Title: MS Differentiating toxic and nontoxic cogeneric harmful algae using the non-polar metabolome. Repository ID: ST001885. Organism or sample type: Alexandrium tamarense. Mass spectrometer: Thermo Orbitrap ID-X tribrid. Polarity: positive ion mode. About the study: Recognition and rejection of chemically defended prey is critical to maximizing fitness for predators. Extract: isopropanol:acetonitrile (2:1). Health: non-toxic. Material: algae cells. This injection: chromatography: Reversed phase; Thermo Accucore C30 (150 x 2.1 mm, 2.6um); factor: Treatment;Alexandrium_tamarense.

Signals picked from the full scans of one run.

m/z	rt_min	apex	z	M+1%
1132.854	7.70	1.5e6	1	82
1615.382	7.70	1.1e6	1	104
872.770	7.70	9.6e5	1	67
1641.398	7.70	9.6e5	-	-
1620.337	7.70	8.9e5	-	-
1546.108	7.70	8.1e5	1	96
1672.368	7.70	7.0e5	1	97
1699.385	7.70	3.7e5	-	-
1697.053	7.71	2.0e6	1	122
1667.413	7.71	1.2e6	1	160
1433.015	7.71	9.3e5	1	103
1693.424	7.71	6.0e5	-	-
1111.873	7.71	4.3e5	-	-
896.771	7.72	3.1e6	1	74
1717.428	7.72	2.0e6	1	128
1743.443	7.72	9.2e5	1	143
1722.385	7.72	8.4e5	1	147
1746.455	7.72	5.8e5	-	-
804.708	7.73	1.5e6	1	62
1824.431	7.73	1.3e6	1	148
1774.414	7.73	8.4e5	1	134
940.687	7.73	6.6e5	-	-
932.767	7.73	4.1e5	-	-
1767.444	7.74	9.5e5	1	158
949.726	7.74	7.1e5	1	69
940.796	7.74	7.0e5	1	83
1793.459	7.74	5.8e5	1	128
991.697	7.74	5.7e5	-	-
1110.869	7.74	5.3e5	-	-
901.728	7.74	3.8e5	-	-
974.817	7.75	2.6e6	1	65
1028.864	7.75	1.6e6	1	63
1895.505	7.75	1.4e6	1	150
1874.446	7.75	1.4e6	1	149
959.781	7.75	1.4e6	1	38
1845.490	7.75	1.2e6	1	180
1642.400	7.75	1.1e6	1	57
623.503	7.75	1.0e6	-	-
960.802	7.75	1.0e6	1	80
1795.469	7.75	1.0e6	1	68
989.700	7.75	8.3e5	-	-
573.488	7.75	7.3e5	-	-
976.735	7.75	6.2e5	-	-
1851.196	7.75	5.1e5	-	-
1146.848	7.75	3.8e5	-	-
1064.864	7.76	3.4e6	1	97
1014.848	7.76	2.9e6	1	67
1919.506	7.76	2.7e6	1	165
1078.880	7.76	2.6e6	1	65
997.794	7.76	2.0e6	1	66
854.723	7.76	1.6e6	1	56
1022.817	7.76	1.2e6	-	-
925.805	7.76	1.1e6	-	-
850.786	7.76	1.1e6	1	50
1010.817	7.76	1.0e6	1	47
1924.462	7.76	8.3e5	1	141
939.684	7.76	7.4e5	-	-
1009.796	7.76	6.4e5	-	-
955.843	7.76	6.2e5	-	-
824.770	7.76	2.9e6	1	62
956.771	7.76	1.8e6	1	74
999.741	7.76	1.5e6	1	66
173.448	7.76	1.4e6	-	-
1945.522	7.76	1.2e6	1	109
1041.713	7.76	9.0e5	-	-
965.837	7.76	6.4e5	-	-
1024.833	7.77	1.7e6	1	79
836.770	7.77	1.7e6	1	66
1435.158	7.77	1.3e6	1	92
880.739	7.77	1.3e6	1	77
745.632	7.77	1.0e6	-	-
982.785	7.77	5.8e5	1	51
1001.836	7.77	5.7e5	-	-
1000.833	7.77	5.1e5	-	-
990.703	7.78	6.4e5	-	-
1926.468	7.78	4.8e5	-	-
1472.093	7.79	3.7e6	1	71
672.596	7.79	1.5e6	1	56
1438.443	7.79	1.0e6	1	130
1421.039	7.79	7.7e5	-	-
986.817	7.79	7.2e5	-	-
1694.430	7.79	6.4e5	1	62
772.651	7.79	3.6e5	-	-
1134.869	7.80	2.9e6	1	83
1623.037	7.80	2.3e6	1	126
1749.403	7.80	5.7e5	1	51
1745.451	7.80	4.4e5	-	-
173.449	7.80	4.1e5	-	-
1568.385	7.80	4.1e5	1	60
1698.382	7.80	4.0e5	1	143
747.608	7.80	3.8e5	-	-
372.319	7.80	3.7e5	-	-
820.739	7.81	2.2e6	-	-
1597.022	7.81	1.5e6	1	102
926.817	7.81	1.4e6	-	-
1600.440	7.81	1.2e6	1	111
1599.440	7.81	6.9e5	-	-
822.747	7.81	5.6e5	-	-
1139.825	7.81	5.3e5	1	95
1643.507	7.82	7.2e5	1	96
1090.880	7.82	6.7e5	1	46
1837.242	7.82	5.6e5	1	55
847.679	7.83	1.6e6	1	54
493.408	7.83	8.0e5	-	-
1025.757	7.83	7.2e5	1	92
537.441	7.83	6.4e5	-	-
436.342	7.83	5.3e5	-	-
871.759	7.83	4.5e5	-	-
448.327	7.83	3.6e5	-	-
1046.817	7.84	9.2e5	1	62
1105.899	7.84	4.5e5	-	-
1487.200	7.85	9.1e5	1	97
413.266	7.85	6.6e5	1	32
831.727	7.85	4.3e5	-	-
998.818	7.85	4.0e5	-	-
1148.864	7.86	2.6e6	1	69
925.726	7.86	1.6e6	1	62
975.741	7.86	1.5e6	1	75
1586.161	7.86	1.3e6	1	102
991.852	7.86	1.1e6	1	32
1004.864	7.86	1.0e6	-	-
948.802	7.86	7.6e5	1	53
904.776	7.86	6.5e5	1	74
932.770	7.86	6.2e5	-	-
537.446	7.86	5.0e5	1	33
999.818	7.86	4.4e5	-	-
1461.184	7.86	4.2e5	1	119
1836.239	7.86	3.8e5	-	-
906.755	7.87	2.0e6	1	75
856.739	7.87	1.3e6	1	58
1040.864	7.87	1.3e6	1	65
1054.880	7.87	7.5e5	1	89
1642.247	7.87	7.0e5	1	81
866.781	7.87	5.0e5	1	44
849.694	7.88	2.7e6	1	50
1072.833	7.88	8.9e5	1	83
830.723	7.88	7.5e5	-	-
847.749	7.88	1.9e6	-	-
1650.383	7.88	1.1e6	1	95
1659.082	7.88	9.1e5	1	110
1160.885	7.88	8.1e5	1	103
839.653	7.88	6.1e5	1	82
684.650	7.88	5.0e5	-	-
1624.369	7.89	3.1e6	1	108
1136.885	7.89	1.8e6	1	70
1700.399	7.89	1.4e6	1	137
891.666	7.89	7.7e5	-	-
876.765	7.89	6.8e5	1	55
900.798	7.89	5.6e5	-	-
1513.127	7.89	4.6e5	-	-
874.786	7.90	2.7e6	1	67
922.786	7.90	2.2e6	-	-
573.488	7.90	1.2e6	-	-
898.767	7.90	7.3e5	-	-
926.781	7.91	5.5e5	1	64
1486.109	7.91	4.5e5	-	-
1674.384	7.92	3.2e6	1	103
1513.463	7.92	1.4e6	1	107
173.448	7.92	1.4e6	-	-
859.750	7.92	1.2e6	1	48
1643.413	7.92	1.2e6	1	144
860.771	7.92	1.1e6	1	63
545.456	7.92	9.4e5	-	-
889.668	7.92	8.7e5	-	-
780.708	7.92	6.6e5	-	-
951.821	7.92	6.4e5	-	-
941.682	7.92	5.6e5	-	-
1851.195	7.92	5.3e5	-	-
549.488	7.92	5.2e5	-	-
801.698	7.92	5.1e5	-	-
924.802	7.93	2.0e6	1	63
523.472	7.93	1.9e6	1	20
926.817	7.93	1.5e6	-	-
1502.219	7.93	1.3e6	1	77
1724.399	7.93	1.2e6	1	101
1750.415	7.93	1.1e6	1	80
909.765	7.93	9.1e5	-	-
910.786	7.93	8.8e5	1	56
1693.428	7.93	8.3e5	1	103
1476.203	7.93	5.3e5	-	-
901.805	7.93	4.2e5	-	-
912.802	7.94	2.1e6	1	72
536.438	7.94	1.7e6	-	-
1487.112	7.94	7.9e5	-	-
996.801	7.95	3.6e6	1	74
173.449	7.95	1.3e6	-	-
1112.885	7.95	8.4e5	1	77
754.692	7.95	8.3e5	-	-
581.435	7.95	5.9e5	-	-
967.842	7.95	5.0e5	-	-
1771.475	7.96	2.0e6	1	144
1600.176	7.96	1.5e6	1	79
1501.215	7.96	1.4e6	-	-
537.446	7.96	1.3e6	1	55
1674.457	7.96	1.1e6	1	131
1726.411	7.96	1.0e6	1	78
1776.430	7.96	7.0e5	1	116
877.716	7.96	5.9e5	-	-
1721.524	7.96	4.4e5	-	-
904.775	7.96	4.3e5	-	-
